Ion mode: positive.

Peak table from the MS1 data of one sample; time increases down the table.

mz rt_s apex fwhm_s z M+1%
645.550 1066 5.2e1 6 - -
643.545 1066 5.1e1 5 - -
685.586 1066 4.7e1 5 - -
669.566 1066 4.6e1 4 - -
740.642 1066 4.0e1 3 - -
701.626 1066 3.3e1 4 - -
530.806 1066 3.2e1 4 - -
547.459 1066 2.9e1 4 - -
1081.703 1066 2.9e1 3 - -
642.544 1067 5.3e1 4 - -
679.645 1067 4.8e1 4 - -
563.490 1067 4.4e1 8 - -
601.509 1067 4.4e1 7 - -
537.481 1067 4.0e1 5 - -
512.480 1067 3.1e1 9 - -
539.501 1067 3.1e1 10 - -
521.453 1067 2.4e1 3 - -
604.840 1067 1.5e1 5 - -
595.558 1067 5.9e1 12 - -
510.467 1067 3.5e1 7 - -
612.610 1067 2.4e1 5 - -
661.586 1068 5.9e1 6 - -
615.513 1068 4.7e1 3 - -
600.499 1068 4.5e1 5 - -
129.991 1068 3.8e1 6 - -
102.513 1069 4.9e1 2 - -
272.879 1070 5.9e1 4 - -
137.969 1070 5.6e1 3 - -
422.780 1070 4.2e1 3 - -
240.883 1070 3.5e1 4 - -
608.595 1070 1.9e1 4 - -
139.928 1070 3.0e1 3 - -
518.685 1070 2.0e1 3 - -
130.014 1071 3.5e1 3 - -
178.994 1071 2.9e1 5 - -
169.978 1071 4.6e1 3 - -
356.801 1071 2.5e1 3 - -
195.997 1071 2.0e1 3 - -
143.045 1072 1.3e1 5 - -
458.710 1072 4.2e1 4 - -
446.685 1072 2.8e1 4 - -
413.718 1073 3.2e1 3 - -
138.966 1073 2.2e1 5 - -
487.700 1073 1.8e1 4 - -
133.934 1073 3.3e1 5 - -
446.695 1073 2.5e1 4 - -
426.735 1073 2.1e1 4 - -
244.880 1073 1.9e1 4 - -
215.882 1073 1.7e1 4 - -
351.829 1073 1.6e1 2 - -
353.817 1074 5.4e1 5 - -
259.885 1074 4.1e1 4 - -
156.967 1074 3.2e1 3 - -
293.848 1074 2.6e1 4 - -
125.967 1074 2.0e1 3 - -
358.797 1074 4.7e1 6 - -
131.934 1074 4.6e1 4 - -
204.963 1074 1.3e1 4 - -
163.995 1075 1.9e1 5 - -
112.520 1075 1.3e1 7 - -
169.981 1075 5.8e1 3 - -
145.936 1075 4.8e1 16 - -
262.855 1075 2.8e1 4 - -
149.956 1076 5.7e1 5 - -
126.969 1076 3.7e1 8 - -
130.011 1076 2.7e1 6 - -
300.890 1076 2.5e1 2 - -
224.980 1076 8.1e0 5 - -
421.774 1076 2.4e1 6 - -
139.970 1077 4.7e1 4 - -
156.971 1077 4.6e1 3 - -
406.765 1077 1.6e1 4 - -
127.973 1077 1.5e1 7 - -
148.976 1077 1.3e1 3 - -
425.770 1077 1.2e1 5 - -
537.674 1077 8.1e0 5 - -
408.773 1077 5.5e1 3 - -
275.882 1077 5.0e1 8 - -
112.023 1077 3.8e1 7 - -
109.025 1077 1.5e1 12 - -
136.463 1077 1.4e1 5 - -
112.965 1078 5.5e1 9 - -
453.754 1078 4.4e1 4 - -
110.525 1078 2.9e1 9 - -
218.870 1078 1.0e1 5 - -
260.871 1078 2.6e1 4 - -
187.959 1078 1.8e1 7 - -
138.997 1078 1.8e1 8 - -
102.022 1079 2.3e1 4 - -
409.766 1079 1.2e1 3 - -
144.989 1079 3.1e1 5 - -
310.843 1079 2.8e1 3 - -
185.915 1079 2.1e1 3 - -
127.462 1079 1.7e1 8 - -
148.471 1079 1.3e1 5 - -
334.858 1080 4.2e1 3 - -
140.964 1080 2.8e1 7 - -
206.430 1080 1.1e1 2 - -
363.781 1080 2.5e1 3 - -
147.969 1081 5.4e1 7 - -
